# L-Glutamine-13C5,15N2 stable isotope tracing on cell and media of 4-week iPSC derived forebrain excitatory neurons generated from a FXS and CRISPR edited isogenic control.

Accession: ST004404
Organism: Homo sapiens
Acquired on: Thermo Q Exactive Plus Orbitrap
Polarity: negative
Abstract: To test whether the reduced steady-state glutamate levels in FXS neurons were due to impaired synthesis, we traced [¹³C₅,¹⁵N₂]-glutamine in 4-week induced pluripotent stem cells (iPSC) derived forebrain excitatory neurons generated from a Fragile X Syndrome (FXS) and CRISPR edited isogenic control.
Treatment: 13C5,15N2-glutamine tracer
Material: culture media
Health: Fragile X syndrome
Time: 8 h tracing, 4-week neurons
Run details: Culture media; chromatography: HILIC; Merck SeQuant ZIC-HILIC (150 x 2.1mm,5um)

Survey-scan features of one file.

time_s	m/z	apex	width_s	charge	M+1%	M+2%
439	257.925	1.5e5	17	-	-	-
439	126.030	1.1e5	19	-	-	-
439	254.939	1.1e5	16	-	-	-
439	258.921	6.1e5	17	-	-	-
439	259.921	1.1e5	16	-	-	-
441	119.034	4.0e5	12	-	-	-
441	146.866	2.9e5	10	-	-	-
441	346.891	2.2e5	16	-	-	-
441	196.065	1.7e5	17	-	-	-
441	286.880	1.5e5	13	-	-	-
441	234.931	1.2e5	16	-	-	-
441	292.892	3.0e5	17	-	-	-
441	370.869	2.3e5	16	-	-	-
441	288.877	9.9e4	13	-	-	-
442	75.007	5.7e5	56	-	-	-
442	246.057	5.2e5	18	1	7	-
442	87.007	4.5e5	19	-	-	-
442	136.050	3.2e5	4	-	-	-
442	92.024	2.7e5	6	-	-	-
442	130.040	2.1e5	7	-	-	-
442	107.043	1.3e5	7	-	-	-
442	199.953	1.1e5	16	-	-	-
442	140.046	1.0e5	4	-	-	-
443	154.946	2.5e5	20	-	-	-
445	129.892	4.0e5	17	-	-	-
446	87.007	7.5e5	4	-	-	-
446	118.050	7.4e5	6	-	-	-
446	128.932	3.9e5	20	-	-	-
446	144.869	3.6e5	17	-	-	-
446	146.866	2.9e5	7	-	-	-
446	134.882	2.4e5	17	-	-	-
446	112.998	2.4e5	16	-	-	-
446	326.065	2.3e5	11	-	-	-
446	133.886	1.9e5	17	-	-	-
446	346.879	1.4e5	16	1	21	63
446	148.863	1.3e5	16	-	-	-
446	345.080	1.2e5	10	-	-	-
448	160.061	6.6e5	10	-	-	-
448	116.034	6.1e5	26	-	-	-
448	176.056	5.0e5	9	-	-	-
448	192.066	4.9e5	27	-	-	-
448	145.050	4.5e5	16	-	-	-
448	102.018	4.0e5	20	-	-	-
448	96.921	4.0e5	20	-	-	-
448	158.081	3.4e5	26	-	-	-
448	130.050	3.2e5	39	-	-	-
448	158.045	2.3e5	9	-	-	-
448	248.054	2.0e5	17	-	-	-
448	150.886	1.7e5	9	-	-	-
448	108.901	1.2e5	20	-	-	-
448	197.093	1.2e5	29	-	-	-
448	241.029	1.1e5	4	-	-	-
448	286.049	1.0e5	3	-	-	-
448	236.114	9.9e4	10	-	-	-
448	266.804	9.9e4	6	-	-	-
448	236.077	9.8e4	10	-	-	-
448	112.014	9.6e4	16	-	-	-
448	377.086	3.5e5	22	1	14	-
448	268.801	1.3e5	23	-	-	-
449	361.008	7.9e5	6	1	14	4
449	101.023	7.3e5	64	-	-	-
449	166.833	6.6e5	4	-	-	-
449	290.088	6.5e5	11	-	-	-
449	318.010	5.5e5	7	-	-	-
449	126.935	5.2e5	26	-	-	-
449	282.034	4.6e5	7	-	-	-
449	191.019	4.4e5	14	-	-	-
449	88.003	4.2e5	20	-	-	-
449	173.081	2.3e5	26	-	-	-
449	159.066	2.2e5	36	-	-	-
449	170.045	2.2e5	10	-	-	-
449	360.011	2.0e5	6	-	-	-
449	218.103	1.8e5	6	-	-	-
449	268.902	1.8e5	20	-	-	-
449	152.883	1.4e5	27	-	-	-
449	438.985	1.2e5	6	1	15	-
449	233.043	1.1e5	17	-	-	-
449	330.077	1.1e5	9	1	14	-
449	184.061	1.0e5	41	-	-	-
449	471.079	1.5e5	4	1	15	-
451	275.054	6.5e5	10	1	11	38
451	217.018	1.8e5	16	-	-	-
451	156.066	1.7e5	44	-	-	-
451	379.069	1.6e5	3	1	10	-
451	496.149	1.5e5	4	1	20	-
451	226.012	1.1e5	6	-	-	-
451	239.077	1.0e5	10	-	-	-
452	132.867	4.4e5	11	-	-	-
452	99.007	4.0e5	37	-	-	-
452	134.894	3.1e5	11	-	-	-
452	134.864	2.5e5	10	-	-	-
452	368.125	2.4e5	9	-	-	-
452	169.833	1.6e5	4	-	-	-
452	217.021	1.4e5	7	-	-	-
452	136.891	1.1e5	10	-	-	-
452	258.983	1.1e5	5	-	-	-
452	213.971	1.0e5	7	-	-	-
452	366.058	1.3e5	7	-	-	-
454	269.213	1.4e5	40	1	20	-
454	211.973	1.2e5	6	-	-	-
455	292.073	3.4e5	14	1	11	29
455	187.097	2.2e5	46	-	-	-
455	143.053	1.4e5	29	-	-	-
456	75.007	7.3e5	36	-	-	-
456	293.011	6.1e5	12	1	9	37
456	284.268	3.4e5	65	-	-	-
456	136.050	1.8e5	17	-	-	-
458	93.033	5.3e5	140	-	-	-
458	176.009	4.4e5	9	-	-	-
458	134.046	1.5e5	21	-	-	-
458	178.006	1.3e5	7	-	-	-
458	427.127	1.2e5	28	-	-	-
458	214.930	1.0e5	6	-	-	-
459	132.056	6.9e5	17	-	-	-
459	91.029	4.9e5	11	-	-	-
459	134.035	3.3e5	7	-	-	-
459	148.051	3.3e5	9	-	-	-
459	118.040	3.3e5	6	-	-	-
459	171.067	3.2e5	7	-	-	-
459	121.051	3.1e5	16	-	-	-
459	122.035	2.9e5	16	-	-	-
459	120.056	2.6e5	16	-	-	-
459	147.067	2.3e5	7	-	-	-
459	110.035	1.8e5	9	-	-	-
459	172.062	1.7e5	4	-	-	-
459	177.077	1.5e5	6	-	-	-
459	118.045	1.5e5	7	-	-	-
459	187.061	1.5e5	36	-	-	-
459	133.040	1.3e5	6	-	-	-
459	135.055	1.0e5	17	-	-	-
459	198.078	9.8e4	11	-	-	-
461	259.091	6.0e5	7	1	10	-
461	353.090	5.5e5	11	1	14	2
461	72.008	3.0e5	14	-	-	-
461	200.053	2.5e5	10	-	-	-
461	212.054	1.8e5	10	-	-	-
461	352.094	1.5e5	10	-	-	-
461	253.217	1.1e5	37	-	-	-
461	373.129	1.0e5	7	-	-	-
462	112.050	4.1e5	11	-	-	-
462	122.063	3.1e5	13	-	-	-
462	305.104	1.8e5	11	-	-	-
462	300.119	1.6e5	10	-	-	-
462	119.047	1.0e5	11	-	-	-
462	306.100	7.1e5	11	1	12	-
462	375.154	1.9e5	9	-	-	-
464	271.103	4.3e5	7	1	6	-
464	211.076	1.5e5	14	-	-	-
465	141.979	4.7e5	13	-	-	-
465	164.071	2.2e5	88	-	-	-
465	215.024	1.1e5	10	-	-	-
466	121.040	4.0e5	13	-	-	-
466	169.097	2.4e5	26	-	-	-
466	463.094	2.1e5	12	1	25	-
466	123.044	1.1e5	30	-	-	-
468	78.958	2.3e5	17	-	-	-
468	282.066	2.0e5	16	-	-	-
468	89.042	1.5e5	14	-	-	-
468	224.093	1.1e5	13	-	-	-
468	141.018	1.1e5	17	-	-	-
468	152.044	1.0e5	11	-	-	-
468	212.065	1.0e5	10	-	-	-
468	349.162	9.8e4	11	1	15	-
468	314.126	8.4e5	24	-	-	-
468	283.114	4.1e5	7	-	-	-
469	387.165	7.0e5	10	1	15	-
469	91.029	3.9e5	9	-	-	-
469	359.120	3.9e5	11	-	-	-
469	328.117	2.7e5	13	-	-	-
469	242.052	2.7e5	9	-	-	-
469	316.117	1.4e5	12	-	-	-
469	217.037	1.4e5	10	-	-	-
469	185.154	1.2e5	54	-	-	-
469	172.062	9.8e4	9	-	-	-
471	242.080	7.3e5	17	-	-	-
471	197.021	6.2e5	18	-	-	-
471	546.173	4.7e5	17	-	-	-
471	160.081	4.2e5	20	-	-	-
471	90.008	2.0e5	11	-	-	-
471	92.046	1.7e5	11	-	-	-
471	417.188	9.8e4	20	-	-	-
472	87.007	7.9e5	6	-	-	-
472	237.091	3.4e5	27	1	12	-
472	148.064	3.1e5	4	-	-	-
472	265.148	2.0e5	31	-	-	-
472	191.056	1.8e5	31	-	-	-
472	226.048	1.7e5	14	-	-	-
472	339.200	1.5e5	26	-	-	-
472	152.995	1.4e5	13	-	-	-
472	382.104	1.4e5	15	-	-	-
472	436.159	1.0e5	16	-	-	-
472	383.100	4.6e5	16	1	14	8
472	445.083	3.9e5	18	-	-	-
473	237.124	7.1e5	43	-	-	-
473	125.023	6.7e5	33	-	-	-
473	154.076	4.9e5	6	-	-	-
473	305.124	4.8e5	7	1	3	-
473	95.979	4.5e5	34	-	-	-
473	83.013	3.7e5	31	-	-	-
473	97.028	2.8e5	33	-	-	-
473	111.008	2.5e5	28	-	-	-
473	72.992	2.4e5	28	-	-	-
473	173.045	2.4e5	23	-	-	-
473	385.116	2.2e5	12	-	-	-
473	149.045	2.0e5	26	-	-	-
473	159.029	1.7e5	20	-	-	-
473	205.052	1.5e5	17	-	-	-
473	302.101	1.5e5	14	-	-	-
473	297.153	1.5e5	36	-	-	-
473	149.062	1.4e5	4	-	-	-
473	135.011	1.3e5	28	-	-	-
473	401.076	1.3e5	16	-	-	-
473	123.008	1.3e5	24	-	-	-
473	392.103	1.2e5	13	-	-	-
473	174.016	1.2e5	9	-	-	-
473	225.061	1.1e5	11	-	-	-
473	103.998	1.0e5	50	-	-	-
475	127.050	7.5e5	7	-	-	-
475	131.034	7.4e5	41	-	-	-
475	128.047	6.0e5	7	-	-	-
475	311.169	4.1e5	37	1	16	-
475	152.132	3.0e5	6	-	-	-
475	152.056	2.8e5	14	-	-	-
475	231.098	2.0e5	18	-	-	-
475	330.143	1.9e5	13	-	-	-
475	215.010	1.7e5	24	-	-	-
475	266.088	1.7e5	21	-	-	-
475	367.130	1.6e5	21	-	-	-
475	158.045	1.5e5	24	-	-	-
475	141.018	1.2e5	7	-	-	-
475	329.133	1.2e5	12	-	-	-
475	126.055	1.1e5	40	-	-	-
475	555.155	5.8e5	12	1	21	5
475	327.119	1.2e5	14	-	-	-
475	367.125	1.1e5	16	-	-	-
476	109.039	8.0e5	6	-	-	-
476	152.065	7.6e5	8	-	-	-
476	154.076	7.4e5	17	-	-	-
476	193.073	6.8e5	21	-	-	-
476	326.122	6.2e5	13	1	15	7
476	331.141	5.8e5	13	-	-	-
476	191.066	4.1e5	20	-	-	-
476	152.084	3.4e5	11	-	-	-
476	152.063	3.3e5	10	-	-	-
476	133.058	2.6e5	18	-	-	-
476	194.070	2.5e5	28	-	-	-
476	281.027	2.0e5	10	-	-	-
476	374.092	1.9e5	10	1	19	-
476	90.026	1.5e5	30	-	-	-
476	131.057	1.4e5	16	-	-	-
476	239.140	1.3e5	33	-	-	-
476	115.058	1.2e5	57	-	-	-
476	501.179	1.1e5	11	-	-	-
477	325.126	6.3e5	13	-	-	-
478	175.024	8.2e5	14	-	-	-
478	107.078	6.1e5	18	-	-	-
478	502.176	3.9e5	10	-	-	-
478	132.045	3.8e5	20	-	-	-
478	231.062	3.1e5	27	-	-	-
478	170.045	3.0e5	18	-	-	-
478	149.062	2.7e5	13	-	-	-
478	554.159	2.7e5	12	-	-	-
478	125.034	1.5e5	13	-	-	-
478	349.094	1.4e5	14	-	-	-
478	200.056	1.2e5	14	-	-	-
478	331.132	1.1e5	12	-	-	-
478	139.050	1.1e5	13	-	-	-
478	339.126	1.1e5	13	-	-	-
478	269.249	1.0e5	37	-	-	-
478	93.044	1.0e5	16	-	-	-
478	320.124	2.4e5	18	-	-	-
479	91.029	7.5e5	6	-	-	-
479	127.050	7.3e5	13	1	15	24
479	133.064	6.6e5	20	-	-	-
479	150.065	6.1e5	18	-	-	-
479	288.076	4.9e5	12	1	11	-
479	116.050	4.6e5	18	-	-	-
479	92.024	4.3e5	7	-	-	-
479	122.035	4.3e5	7	-	-	-
479	118.040	4.0e5	7	-	-	-
479	120.056	3.9e5	10	-	-	-
479	340.122	3.8e5	11	-	-	-
479	157.051	3.2e5	7	-	-	-
479	171.067	3.1e5	6	-	-	-
479	130.041	3.0e5	16	-	-	-
479	110.035	2.9e5	10	-	-	-
479	121.051	2.9e5	9	-	-	-
479	95.024	2.8e5	13	-	-	-
479	107.024	2.8e5	6	-	-	-
479	175.061	2.8e5	9	-	-	-
479	105.045	2.8e5	8	-	-	-
479	137.035	2.5e5	13	-	-	-
479	194.083	2.4e5	20	-	-	-
479	89.055	2.2e5	18	-	-	-
479	326.138	2.2e5	13	-	-	-
479	138.066	2.1e5	6	-	-	-
479	189.077	2.0e5	6	-	-	-
479	218.067	1.9e5	16	-	-	-
479	162.066	1.6e5	13	-	-	-
479	410.114	1.3e5	14	-	-	-
479	322.111	1.2e5	9	-	-	-
479	502.197	1.1e5	16	-	-	-
479	102.027	1.1e5	28	-	-	-
479	246.076	1.0e5	12	-	-	-
479	542.168	9.6e4	10	-	-	-
479	346.056	7.6e5	24	1	10	1
481	133.051	6.8e5	13	-	-	-
481	115.075	5.3e5	38	-	-	-
481	148.058	4.9e5	20	-	-	-
481	189.053	4.8e5	30	1	22	-
481	125.003	4.4e5	10	-	-	-
481	87.039	3.5e5	21	-	-	-
481	129.031	3.4e5	10	-	-	-
481	144.066	3.4e5	31	-	-	-
481	321.121	2.4e5	17	-	-	-
481	299.070	2.2e5	10	-	-	-
481	79.956	2.1e5	13	-	-	-
481	283.075	1.8e5	12	-	-	-
481	132.067	1.8e5	18	-	-	-
481	465.137	1.3e5	10	-	-	-
482	153.078	1.7e5	20	-	-	-
482	140.071	1.2e5	40	-	-	-
483	193.035	3.5e5	14	-	-	-
483	529.159	2.7e5	10	-	-	-
483	493.193	2.0e5	10	-	-	-
483	305.153	1.8e5	10	-	-	-
483	163.051	1.7e5	14	-	-	-
483	326.038	1.4e5	20	1	9	-
483	152.092	1.3e5	7	-	-	-
483	270.066	1.1e5	18	-	-	-
483	90.970	9.6e4	18	-	-	-
485	150.053	3.9e5	6	-	-	-
485	377.086	2.6e5	11	1	17	33
485	488.177	1.6e5	11	1	26	26
486	74.023	4.4e5	7	-	-	-
486	257.078	1.6e5	22	-	-	-
486	487.179	1.5e5	11	-	-	-
486	664.108	1.1e5	20	1	16	-
488	148.052	7.7e5	9	-	-	-
488	150.052	6.2e5	6	-	-	-
488	152.066	6.1e5	11	-	-	-
488	174.054	5.3e5	26	-	-	-
488	163.051	1.8e5	4	-	-	-
488	404.105	1.3e5	10	1	13	-
488	103.034	1.2e5	21	-	-	-
488	136.050	1.2e5	7	-	-	-
488	837.165	9.6e4	13	-	-	-
489	129.031	6.2e5	14	-	-	-
489	129.038	4.9e5	21	-	-	-
489	149.049	3.0e5	9	-	-	-
489	133.045	2.7e5	26	-	-	-
489	261.073	2.4e5	30	-	-	-
489	152.084	1.7e5	9	-	-	-
489	376.102	1.2e5	25	-	-	-
489	488.162	1.5e5	7	1	39	26
490	148.045	6.1e5	16	-	-	-
490	152.066	3.9e5	7	-	-	-
490	105.065	1.6e5	10	-	-	-
492	112.039	5.9e5	10	-	-	-
492	78.958	3.6e5	7	-	-	-
492	152.001	1.4e5	18	-	-	-
493	136.051	2.4e5	6	-	-	-
493	335.139	1.8e5	10	-	-	-
493	321.108	1.5e5	8	-	-	-
495	104.034	4.8e5	6	-	-	-
495	516.158	1.7e5	15	-	-	-
496	99.044	6.5e5	28	-	-	-
496	103.052	2.9e5	16	-	-	-
496	123.901	1.6e5	11	-	-	-
496	212.075	1.3e5	50	-	-	-
498	173.966	2.8e5	11	-	-	-
498	96.976	2.8e5	101	-	-	-
498	132.041	2.1e5	26	-	-	-
498	100.984	1.4e5	18	-	-	-
498	117.055	1.3e5	35	-	-	-
498	213.186	1.1e5	48	-	-	-
499	174.023	2.5e5	4	-	-	-
499	174.028	2.2e5	14	-	-	-
499	134.056	1.3e5	13	-	-	-
499	74.992	1.0e5	18	-	-	-
499	377.086	2.3e5	6	-	-	-
499	242.080	1.3e5	4	-	-	-
500	228.089	3.8e5	8	-	-	-
500	239.105	1.9e5	12	-	-	-
500	115.014	1.9e5	20	-	-	-
500	251.105	1.6e5	10	-	-	-
500	220.084	1.4e5	7	-	-	-
500	264.100	1.3e5	10	-	-	-
500	230.068	1.3e5	23	-	-	-
500	257.116	1.3e5	14	-	-	-
500	269.116	1.3e5	21	-	-	-
500	227.105	1.2e5	6	-	-	-
500	231.088	1.1e5	9	-	-	-
500	123.044	1.1e5	24	-	-	-
500	231.100	1.1e5	4	-	-	-
500	280.095	9.8e4	4	-	-	-
501	252.100	1.5e5	16	-	-	-
501	240.089	1.5e5	15	-	-	-
501	244.084	1.2e5	40	-	-	-
501	267.100	1.1e5	24	-	-	-
